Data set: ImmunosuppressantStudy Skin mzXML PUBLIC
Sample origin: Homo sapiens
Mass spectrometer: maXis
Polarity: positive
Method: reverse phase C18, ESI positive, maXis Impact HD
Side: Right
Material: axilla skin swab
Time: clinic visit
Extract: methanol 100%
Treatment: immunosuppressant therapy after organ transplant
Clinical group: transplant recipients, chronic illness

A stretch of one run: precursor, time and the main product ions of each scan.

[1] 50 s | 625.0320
247.932|24 331.954|30 393.970|46 413.977|38 415.974|25 455.986|39 475.993|45 477.991|76 540.007|146 541.009|52 558.018|52 559.020|21 622.028|1000 623.031|354

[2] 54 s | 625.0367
331.954|33 351.962|26 393.970|67 413.975|26 415.971|33 455.988|52 475.991|43 477.988|72 540.006|143 541.007|29 558.016|63 559.022|22 622.028|1000 623.031|317

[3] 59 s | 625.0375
331.955|28 351.962|31 393.972|39 413.976|30 415.970|28 455.988|30 457.985|20 475.993|49 477.988|70 540.005|150 541.006|50 558.015|52 559.022|23 622.028|1000 623.031|378

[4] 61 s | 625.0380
287.947|21 331.953|27 351.958|20 393.972|43 413.979|20 415.974|23 455.988|32 475.993|38 477.989|72 540.005|161 541.009|34 558.017|54 622.028|1000 623.031|341

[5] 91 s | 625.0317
331.954|35 351.958|31 393.971|39 413.977|39 415.974|29 455.988|43 457.986|21 475.993|57 477.989|93 540.005|184 541.008|40 558.017|51 559.017|31 622.029|1000 623.031|366

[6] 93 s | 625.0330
331.955|26 351.960|34 393.970|52 413.978|31 415.974|30 455.988|41 475.993|53 477.989|70 540.005|165 541.008|49 558.015|63 622.028|1000 623.031|355

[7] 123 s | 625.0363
331.952|35 393.971|37 413.977|41 415.970|34 455.990|26 475.997|37 477.990|86 478.987|20 540.007|135 541.006|46 558.014|63 622.028|1000 623.031|330

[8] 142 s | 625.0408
245.937|22 290.929|20 331.954|37 351.954|21 393.973|53 413.974|27 415.971|26 455.985|54 475.994|40 477.989|86 540.007|128 541.008|54 558.016|67 559.019|20 622.027|1000 623.031|366

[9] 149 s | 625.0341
269.938|20 289.942|27 331.955|25 351.961|25 393.971|51 413.976|35 415.975|33 455.989|44 475.991|32 477.990|65 540.005|133 541.006|45 558.014|55 622.028|1000 623.032|314

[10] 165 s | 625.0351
290.929|24 331.953|22 351.958|24 352.945|20 393.970|36 413.978|27 415.973|44 455.986|35 475.993|57 477.989|66 540.005|162 541.008|49 558.016|54 622.029|1000 623.031|337

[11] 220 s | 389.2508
97.098|101 119.055|99 150.032|78 156.998|78 164.920|78 233.072|78 255.158|81 275.248|94 286.243|83 288.914|96 293.253|96 298.927|86 322.280|94 323.275|109 328.267|86 334.280|88 355.018|83 377.854|88 387.237|52 389.249|1000

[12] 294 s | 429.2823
102.092|55 165.097|75 180.111|56 259.127|55 269.151|56 283.024|60 387.207|55 387.241|111 388.237|43 413.339|55 429.280|1000

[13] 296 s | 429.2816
235.098|50 246.182|64 295.080|54 387.236|136 388.243|40 429.282|1000

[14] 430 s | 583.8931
117.092|112 184.007|103 255.158|93 275.163|100 313.207|159 331.953|75 332.227|97 339.254|93 387.254|87 389.250|150 390.209|106 391.252|109 447.296|181 448.287|69 449.288|143 497.337|97 505.338|81 506.332|78 558.026|118 558.934|125 563.371|90 583.893|1000

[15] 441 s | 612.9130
115.075|70 117.092|80 148.949|62 195.974|62 206.144|80 256.161|62 314.206|58 331.201|115 351.190|62 389.249|64 399.027|64 411.357|72 429.282|58 447.292|91 448.296|62 449.292|66 472.250|64 505.027|80 505.334|159 563.376|72 609.920|74 612.913|1000

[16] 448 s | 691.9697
85.096|152 89.059|265 97.103|156 102.067|190 133.086|1000 134.086|289 135.084|152 144.080|161 177.111|555 179.115|171 199.124|180 220.129|152 221.138|185 311.198|218 334.189|171 375.199|308 376.041|166 377.217|218 385.178|166 421.244|180 464.252|161 551.303|161

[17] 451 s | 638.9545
90.975|291 97.069|345 99.084|282 117.091|945 118.095|345 133.158|354 175.129|582 199.125|291 233.173|427 255.118|245 255.161|282 269.138|291 273.181|291 313.196|1000 332.226|282 371.241|364 447.293|754 457.315|236 505.331|700 506.353|300 563.380|446 621.424|518

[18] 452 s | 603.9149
85.114|279 90.062|279 133.086|1000 144.080|344 177.116|443 178.118|844 188.101|312 199.007|287 210.117|279 283.174|279 289.160|443 299.092|279 303.160|287 333.185|803 359.830|303 377.214|844 378.220|361 419.216|402 421.236|639 441.322|377 463.252|320 569.311|320

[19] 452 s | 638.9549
117.091|805 166.132|180 175.133|420 176.137|185 204.996|175 233.176|195 274.222|210 285.149|175 331.212|295 389.250|1000 390.251|265 447.294|665 448.292|195 503.323|190 505.332|505 506.332|290 545.369|210 561.349|225 563.383|600 564.387|270 606.887|245 621.422|275

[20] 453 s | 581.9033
89.059|594 97.092|273 124.083|297 131.075|266 133.086|1000 166.089|367 177.114|641 199.096|414 221.135|422 328.206|297 331.142|273 333.192|500 358.332|289 375.201|305 377.210|430 413.290|391 421.238|484 465.253|359 525.287|297 551.296|398 569.307|336 570.326|281

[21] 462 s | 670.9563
109.103|43 115.070|43 117.091|171 255.152|53 256.167|50 315.204|47 331.206|97 371.242|60 387.231|44 389.250|204 447.293|70 505.333|206 506.294|46 506.336|56 507.330|73 563.381|82 564.380|50 605.472|46 621.414|63 622.416|85 623.002|47 670.954|1000

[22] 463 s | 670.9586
117.092|91 175.133|73 233.182|74 273.174|72 313.200|100 331.209|67 389.253|130 390.244|65 391.259|57 446.289|72 447.291|241 448.294|80 503.326|52 505.213|50 505.331|179 545.366|73 561.367|51 563.372|126 564.373|55 621.421|82 622.420|83 670.955|1000

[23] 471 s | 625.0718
89.059|38 133.086|67 177.113|52 288.936|25 289.944|40 329.958|35 331.953|37 391.978|33 393.968|36 395.966|32 413.977|37 415.973|31 455.990|57 457.982|28 475.995|42 477.990|105 478.992|42 540.008|193 541.009|28 558.017|95 622.029|1000 623.032|428

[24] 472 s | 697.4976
109.090|250 117.092|833 175.133|556 233.181|382 255.157|403 291.219|542 313.215|340 331.210|312 389.253|1000 395.974|306 407.300|250 429.285|306 447.294|903 448.291|417 503.318|382 505.340|854 563.365|347 564.379|403 585.846|257 603.414|264 621.426|306 679.462|528

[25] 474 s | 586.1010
81.068|328 102.066|279 115.077|377 133.084|295 134.086|287 173.155|271 177.110|221 207.097|295 245.086|262 390.251|221 421.230|279 443.311|238 447.318|279 517.346|262 558.014|418 567.435|279 568.015|279 582.696|795 583.031|935 583.371|1000 583.704|385 584.037|475

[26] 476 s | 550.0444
89.060|373 117.095|272 133.085|923 144.077|201 175.096|222 177.112|1000 221.137|281 239.154|219 265.166|225 333.191|601 377.215|512 419.225|388 421.240|432 463.268|195 499.356|228 513.375|210 525.284|278 526.303|198

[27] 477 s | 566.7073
89.059|254 133.086|342 144.073|109 177.112|195 221.136|200 281.297|176 282.280|468 283.175|195 283.279|195 309.329|192 310.310|1000 311.317|268 327.200|126 327.337|197 331.174|131 375.200|157 377.219|294 378.223|109 393.212|114 421.242|349 463.250|154 543.391|145

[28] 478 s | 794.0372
87.046|102 89.060|377 102.069|97 117.093|100 131.068|147 133.086|1000 134.089|95 144.079|185 155.099|122 166.091|95 175.099|92 177.112|605 210.113|147 221.138|187 283.174|92 333.189|168 377.215|139 385.371|115 421.244|148 441.322|101 499.355|101 794.035|171

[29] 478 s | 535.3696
80.056|129 89.060|282 133.086|1000 177.114|315 183.211|171 237.112|126 253.290|121 283.180|194 315.177|124 333.189|150 349.180|124 375.199|200 377.212|162 421.241|138 463.252|162 471.327|141 481.261|162 507.271|162 509.656|182 513.368|132 515.762|124 525.291|194

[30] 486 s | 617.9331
89.059|396 117.091|105 133.086|1000 134.089|105 144.077|123 166.091|129 175.096|103 177.113|662 188.104|180 210.116|116 221.138|223 283.175|147 289.162|113 333.190|227 375.201|101 377.215|331 419.225|105 421.240|242 499.359|109 513.376|96 569.313|130 613.339|268

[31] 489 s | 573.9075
89.059|553 117.091|108 133.086|1000 144.077|210 166.091|185 177.112|693 188.104|191 221.140|291 283.176|181 289.164|101 333.189|294 375.198|173 377.214|433 419.225|193 421.241|352 427.303|101 463.253|104 465.267|102 481.258|95 525.287|246 569.313|359 570.317|110

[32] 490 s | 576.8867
89.060|42 133.086|53 144.077|24 177.112|82 221.140|28 283.176|16 289.161|24 333.190|60 375.201|34 377.213|52 378.218|28 413.284|16 419.224|19 421.242|36 422.243|26 463.250|18 471.327|17 499.362|22 525.285|19 569.314|28 570.317|24 576.885|1000

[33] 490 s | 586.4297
89.061|67 111.117|81 133.088|94 170.033|75 173.152|106 173.993|69 330.247|67 361.021|79 438.280|77 443.406|69 455.973|67 495.358|77 497.212|69 499.355|69 505.327|92 532.357|83 554.372|1000 554.873|714 555.373|267 555.885|69 556.369|81 584.868|117

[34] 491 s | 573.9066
89.050|159 89.062|367 98.102|155 102.066|179 117.094|174 124.080|184 133.086|1000 177.112|386 178.112|150 200.973|155 221.146|416 267.891|213 283.179|261 327.194|188 333.191|266 349.185|150 353.216|150 427.303|213 444.316|179 569.311|246 570.134|217 570.300|174

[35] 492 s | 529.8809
89.060|605 117.090|108 133.086|1000 177.112|593 178.120|106 221.137|176 283.177|174 333.189|369 375.197|114 377.214|297 419.224|112 421.239|365 457.309|113 463.251|135 471.323|119 479.245|111 481.264|259 482.263|115 485.344|164 499.362|103 525.288|521 526.287|131

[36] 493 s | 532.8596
89.059|117 133.086|216 177.111|165 179.121|52 184.891|40 221.139|54 239.147|48 243.127|41 333.186|110 376.205|52 377.214|128 391.191|45 419.224|43 421.241|81 427.302|51 463.256|49 481.263|42 513.378|46 525.290|123 527.292|44 529.362|47 532.858|1000

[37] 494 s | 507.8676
80.056|249 87.046|145 89.060|796 133.087|1000 146.092|140 177.112|598 199.095|173 221.138|352 287.146|190 333.189|330 377.218|402 378.224|182 419.229|154 421.235|335 429.276|173 437.237|162 463.251|201 481.258|452 482.264|176 499.352|156 505.337|212

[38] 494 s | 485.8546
89.059|411 131.070|97 133.086|812 166.088|170 177.113|484 178.116|116 188.103|100 221.141|134 283.172|122 289.164|104 333.189|295 377.215|293 378.219|103 393.208|124 415.265|113 421.241|272 437.237|351 438.255|145 455.334|112 457.313|93 481.261|1000 482.265|292

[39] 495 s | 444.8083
89.061|397 102.070|676 112.055|603 133.093|500 195.964|441 211.030|500 213.977|515 225.163|471 247.924|382 255.925|471 258.106|485 331.178|515 399.237|309 437.235|632 444.811|1000

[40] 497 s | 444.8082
89.061|420 133.080|370 178.125|407 195.975|309 393.213|592 394.157|481 419.234|543 435.227|259 437.237|1000 438.253|703 443.295|741

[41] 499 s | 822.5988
122.039|16 133.091|12 134.090|14 134.127|12 158.097|16 177.113|14 248.013|14 263.965|15 385.190|15 488.420|15 588.221|15 714.823|16 760.709|14 769.876|17 773.666|17 787.031|19 787.534|16 803.041|12 819.400|16 822.599|1000

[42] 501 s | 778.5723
133.034|27 157.126|54 175.131|66 197.116|57 215.156|32 247.208|29 260.958|26 291.216|26 323.966|28 331.207|40 389.253|34 447.291|44 448.305|28 465.291|27 545.343|28 567.996|28 622.408|34 679.464|34 680.461|29 738.471|26 775.955|26 778.572|1000

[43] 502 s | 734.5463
99.071|36 154.136|38 163.965|36 166.960|43 184.883|32 217.103|36 234.019|43 262.137|31 285.162|33 324.906|31 327.121|39 329.156|36 331.947|32 362.036|39 429.251|32 473.228|32 494.893|32 504.428|31 685.526|40 689.450|48 732.576|33 734.546|1000

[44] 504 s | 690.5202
184.891|68 209.016|88 224.086|93 226.963|93 231.104|90 236.141|82 237.002|96 296.930|82 300.812|68 307.143|118 313.271|79 319.185|79 324.859|85 361.907|99 409.331|85 428.900|79 491.228|85 575.379|79 665.579|121 678.822|79 686.439|129 690.521|1000

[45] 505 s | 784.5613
115.076|419 117.091|1000 118.094|228 157.125|189 175.133|476 184.074|222 186.126|210 233.176|560 291.215|240 302.206|210 313.198|195 389.250|443 447.293|916 505.336|749 563.375|674 564.388|228 621.417|614 622.426|320 679.464|461 737.497|464 738.509|308 769.674|293

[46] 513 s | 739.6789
138.907|83 183.106|78 196.027|80 210.103|100 232.067|85 249.874|93 256.949|78 369.191|83 381.191|83 381.333|1000 382.336|211 541.421|60

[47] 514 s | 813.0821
87.043|417 115.077|360 117.091|635 157.121|459 175.133|803 233.174|632 331.209|341 389.250|1000 445.278|252 447.295|722 448.294|289 505.335|869 506.338|396 563.375|648 621.418|677 622.417|265 679.456|740 680.457|331 735.486|370 737.502|590 795.536|302 796.542|276

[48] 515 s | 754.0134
87.044|1000 88.047|307 99.080|366 117.034|337 117.090|465 118.103|376 119.079|317 163.107|456 173.148|307 184.075|525 200.123|584 201.075|307 203.127|614 233.174|376 399.238|346 417.229|366 441.285|535 475.291|436 511.333|337 583.026|337 707.449|337 749.033|376

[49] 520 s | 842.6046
115.077|233 117.091|758 175.131|546 233.178|661 291.219|288 313.200|250 367.261|292 387.236|246 389.250|619 447.291|822 505.340|695 506.341|326 559.515|309 561.366|250 563.373|551 564.381|305 621.421|1000 679.456|466 680.462|250 737.505|360 795.545|233 796.540|246

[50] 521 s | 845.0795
99.080|48 117.091|93 175.134|110 176.134|45 233.174|44 313.199|50 389.251|115 447.293|123 448.296|50 505.335|162 506.334|69 563.377|82 564.377|48 621.415|115 622.418|68 679.463|108 680.460|69 737.499|94 738.506|57 795.543|57 843.568|57 845.083|1000

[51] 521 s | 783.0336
82.871|164 87.044|1000 88.049|257 117.091|243 203.128|991 209.079|168 233.173|341 255.155|226 261.167|562 291.219|173 342.200|199 405.133|177 417.245|173 475.305|270 496.822|168 533.324|173 591.374|173 652.486|212 708.462|186 709.451|217 763.002|173 765.481|199

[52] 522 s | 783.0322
87.044|1000 117.093|328 119.102|202 157.124|293 175.133|399 184.072|338 189.137|197 193.141|192 203.130|606 233.178|207 255.830|197 261.171|217 264.188|212 291.223|247 319.211|268 341.190|217 475.281|247 574.350|192 591.359|323 592.380|247 769.664|303 779.574|217

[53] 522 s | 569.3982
99.078|295 115.073|288 117.093|447 157.119|295 255.167|318 284.184|318 331.211|523 389.252|803 409.772|621 415.357|295 429.281|303 447.297|939 448.297|341 466.326|485 487.322|280 505.339|1000 506.339|379 546.364|371 561.366|303 563.371|545 564.380|401 566.549|303

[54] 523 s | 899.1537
115.114|438 117.092|344 173.152|1000 174.158|137 175.135|140 185.133|168 231.196|323 232.198|137 233.174|386 243.176|186 289.237|161 291.216|168 301.216|182 313.194|358 369.266|256 387.269|189 429.271|211 473.419|165 487.325|144 559.540|154 864.830|147 899.157|277

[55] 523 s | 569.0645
81.030|339 108.025|385 176.134|321 186.055|367 197.115|339 226.950|504 299.978|330 313.195|743 331.206|615 351.223|514 371.238|376 380.250|321 389.254|890 409.266|707 409.777|330 445.275|339 447.298|743 448.297|422 449.306|385 505.333|1000 525.330|422 563.372|780

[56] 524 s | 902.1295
115.110|187 117.093|70 173.156|360 174.158|107 231.196|106 233.179|50 243.177|99 295.905|54 311.216|67 317.881|83 347.279|64 369.262|56 387.277|70 427.313|56 483.334|50 485.334|51 487.322|60 545.364|61 559.519|59 561.389|54 899.661|87 902.131|1000

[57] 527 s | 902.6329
115.112|316 117.091|106 173.154|556 173.212|84 214.150|80 231.200|113 232.201|71 233.036|75 255.088|69 272.194|71 289.243|135 314.223|77 347.284|144 371.240|86 387.266|69 427.301|88 563.378|128 853.602|95 900.098|77 900.160|82 900.643|80 902.635|1000

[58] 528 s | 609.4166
123.044|111 173.153|145 185.129|114 231.197|134 248.832|114 261.161|105 293.131|99 301.954|122 438.784|99 445.314|122 561.392|111 563.378|139 583.405|102 583.894|119 599.337|105 609.423|1000

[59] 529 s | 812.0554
87.043|1000 99.080|342 117.092|272 145.086|324 203.125|526 233.170|215 261.170|193 291.217|197 341.196|237 377.250|167 399.231|167 417.242|180 443.821|189 446.864|193 473.265|167 475.286|324 487.326|180 707.468|250 708.459|180 792.024|175 809.667|294 812.053|193

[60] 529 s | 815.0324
87.043|185 133.087|59 145.085|68 175.130|77 203.132|100 229.139|73 261.175|98 332.292|60 341.194|82 353.931|66 399.234|64 417.243|142 438.280|59 487.314|59 649.414|110 762.503|59 791.545|73 792.044|75 792.519|71 812.678|94 813.407|68 815.034|1000

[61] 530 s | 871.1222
99.080|296 115.077|595 117.091|1000 157.120|229 175.133|666 233.174|548 251.183|185 255.156|232 273.209|220 291.221|267 389.255|683 447.293|818 448.296|232 505.334|598 563.375|545 621.419|545 622.421|199 679.459|519 719.487|243 737.500|490 738.506|235 795.530|346

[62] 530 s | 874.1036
101.096|49 117.091|85 175.133|102 233.173|82 291.219|81 313.196|50 389.251|86 447.293|91 505.334|136 506.338|64 563.374|95 621.419|89 622.420|55 622.428|54 679.461|156 680.462|55 737.508|78 738.499|51 796.538|47 853.577|66 872.572|46 874.102|1000

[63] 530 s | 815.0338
87.045|166 168.062|84 177.114|87 203.128|159 205.142|97 235.157|79 251.084|84 260.845|79 262.166|79 363.196|79 457.274|112 475.281|156 515.273|87 533.329|127 616.621|84 649.415|97 707.463|82 791.539|79 792.031|89 812.552|97 813.037|114 815.035|1000
